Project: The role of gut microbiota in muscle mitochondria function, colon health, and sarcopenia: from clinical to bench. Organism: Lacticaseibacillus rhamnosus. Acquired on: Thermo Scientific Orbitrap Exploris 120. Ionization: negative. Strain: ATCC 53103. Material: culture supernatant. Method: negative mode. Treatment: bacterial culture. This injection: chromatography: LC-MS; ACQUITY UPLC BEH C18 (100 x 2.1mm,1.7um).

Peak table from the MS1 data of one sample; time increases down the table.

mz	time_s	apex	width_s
576.3	194	8.0e5	3
502.2	194	7.5e5	3
193.1	194	5.2e5	3
189.1	194	3.0e5	3
102.1	194	3.0e5	5
442.2	194	2.6e5	7
479.2	194	1.7e5	2
573.3	194	1.0e5	9
564.2	194	8.9e4	4
275.1	195	5.3e5	3
227.1	195	1.9e5	3
100.0	195	1.5e5	11
238.1	195	9.2e4	12
887.4	195	5.3e4	3
260.1	195	1.0e6	4
395.2	195	3.8e5	3
442.2	195	3.4e5	3
298.1	195	2.7e5	6
74.0	195	1.9e5	13
353.1	195	1.3e5	9
485.2	195	9.5e4	4
622.3	195	5.4e4	7
538.1	195	1.8e4	5
165.0	196	9.8e5	4
209.1	196	9.0e5	3
756.4	196	5.4e5	3
233.1	196	3.9e5	3
218.1	196	2.7e5	5
235.1	196	2.5e5	5
450.2	196	2.5e5	10
372.2	196	2.2e5	5
486.2	196	1.6e5	3
810.4	196	1.5e5	3
637.3	196	1.3e5	3
449.7	196	1.3e5	3
106.0	196	1.2e5	6
824.4	196	1.1e5	5
616.3	196	1.1e5	3
658.9	196	9.5e4	3
539.2	196	8.8e4	7
110.0	196	8.3e4	18
861.4	196	8.3e4	5
92.0	196	6.9e4	15
659.4	196	6.7e4	3
740.4	196	6.5e4	3
547.2	196	3.9e4	5
422.2	196	3.7e4	4
148.0	196	3.1e4	4
590.3	197	1.5e6	3
246.1	197	1.1e6	3
428.2	197	1.1e6	3
159.0	197	8.9e5	3
406.2	197	7.3e5	8
365.2	197	7.3e5	5
315.1	197	5.6e5	4
127.1	197	4.8e5	3
403.2	197	4.6e5	4
606.3	197	3.6e5	3
274.1	197	3.2e5	4
264.1	197	3.1e5	3
398.2	197	2.9e5	5
270.1	197	2.8e5	4
724.4	197	2.1e5	3
693.3	197	2.0e5	3
424.2	197	2.0e5	3
324.2	197	1.9e5	3
473.2	197	1.5e5	4
480.2	197	1.4e5	4
386.2	197	1.3e5	5
402.2	197	1.3e5	5
488.2	197	1.1e5	3
472.2	197	8.9e4	8
713.4	197	8.4e4	3
378.2	197	7.4e4	2
250.1	197	7.1e4	4
544.3	197	6.7e4	8
827.4	197	6.4e4	3
310.1	197	6.2e4	5
563.2	197	4.3e4	4
476.2	197	4.2e4	3
198.2	197	3.7e4	5
529.3	198	3.9e5	3
468.2	198	3.7e5	3
459.2	198	2.7e5	3
144.0	198	2.0e5	4
320.1	198	2.0e5	4
455.2	198	1.3e5	3
414.2	198	9.7e4	3
458.2	198	8.2e4	2
708.4	198	5.9e4	3
254.1	198	3.9e4	7
277.1	198	3.2e4	3
446.2	198	2.7e4	5
245.1	198	1.3e6	3
225.1	198	8.4e5	3
241.1	198	6.1e5	3
255.2	198	6.1e5	12
448.2	198	6.0e5	3
391.2	198	4.5e5	3
580.3	198	3.8e5	4
296.0	198	3.3e5	4
395.2	198	3.3e5	3
574.3	198	2.6e5	5
834.4	198	2.0e5	3
359.2	198	2.0e5	5
223.0	198	1.6e5	3
516.2	198	1.4e5	4
192.0	198	1.4e5	6
415.2	198	1.4e5	4
208.1	198	1.4e5	5
426.2	198	1.3e5	4
283.1	198	1.1e5	3
253.2	198	1.0e5	3
438.2	198	9.7e4	5
282.1	198	8.5e4	6
518.2	198	6.7e4	4
553.3	198	6.3e4	5
433.2	198	5.5e4	4
692.3	198	3.5e4	3
663.3	198	3.1e4	3
265.1	199	1.5e6	3
469.2	199	4.9e5	3
540.2	199	3.0e5	3
677.3	199	2.4e5	3
454.2	199	2.4e5	3
667.3	199	8.9e4	7
515.2	199	8.5e4	4
227.2	199	4.4e4	8
229.1	200	8.3e5	3
327.2	200	2.9e5	5
317.1	200	2.4e5	6
397.1	200	2.2e5	3
340.1	200	1.5e5	5
646.3	200	5.1e4	4
357.2	200	7.7e5	4
443.2	200	4.1e5	4
299.1	200	1.8e5	3
281.2	200	1.7e5	15
358.2	201	9.0e5	3
216.1	201	8.8e5	3
307.1	201	8.7e5	2
289.1	201	7.2e5	3
430.2	201	6.6e5	3
323.1	201	3.8e5	3
436.2	201	3.8e5	4
214.1	201	3.7e5	3
247.1	201	3.5e5	4
276.1	201	3.1e5	3
259.1	201	3.0e5	3
636.3	201	3.0e5	3
337.1	201	2.8e5	3
271.1	201	2.1e5	3
511.8	201	2.0e5	4
483.2	201	1.2e5	3
691.3	201	1.2e5	4
566.3	201	1.1e5	3
457.2	201	7.9e4	3
134.0	201	7.6e4	11
435.2	201	7.4e4	5
691.9	201	6.6e4	3
94.0	201	6.3e4	15
814.4	201	5.7e4	9
615.3	201	3.2e4	9
230.1	202	1.3e6	3
188.1	202	1.1e6	6
329.1	202	8.7e5	2
286.2	202	8.6e5	3
344.2	202	8.3e5	3
301.1	202	8.2e5	3
709.4	202	8.0e5	3
201.0	202	7.8e5	4
172.0	202	6.7e5	3
709.9	202	6.7e5	3
272.1	202	6.6e5	3
287.1	202	6.3e5	6
205.1	202	5.3e5	4
762.3	202	5.1e5	3
737.4	202	4.1e5	3
191.1	202	4.0e5	4
586.3	202	3.7e5	3
526.3	202	3.6e5	4
511.3	202	2.6e5	5
415.2	202	2.5e5	2
342.1	202	2.4e5	5
312.1	202	2.4e5	6
582.3	202	2.3e5	4
571.3	202	2.3e5	3
273.1	202	2.2e5	3
477.2	202	2.2e5	3
557.3	202	1.9e5	3
473.2	202	1.7e5	2
336.1	202	1.7e5	5
560.3	202	1.6e5	3
400.2	202	1.5e5	3
174.1	202	1.5e5	3
129.0	202	1.4e5	15
401.2	202	1.4e5	3
1024.6	202	1.4e5	3
570.3	202	1.2e5	3
297.2	202	1.1e5	16
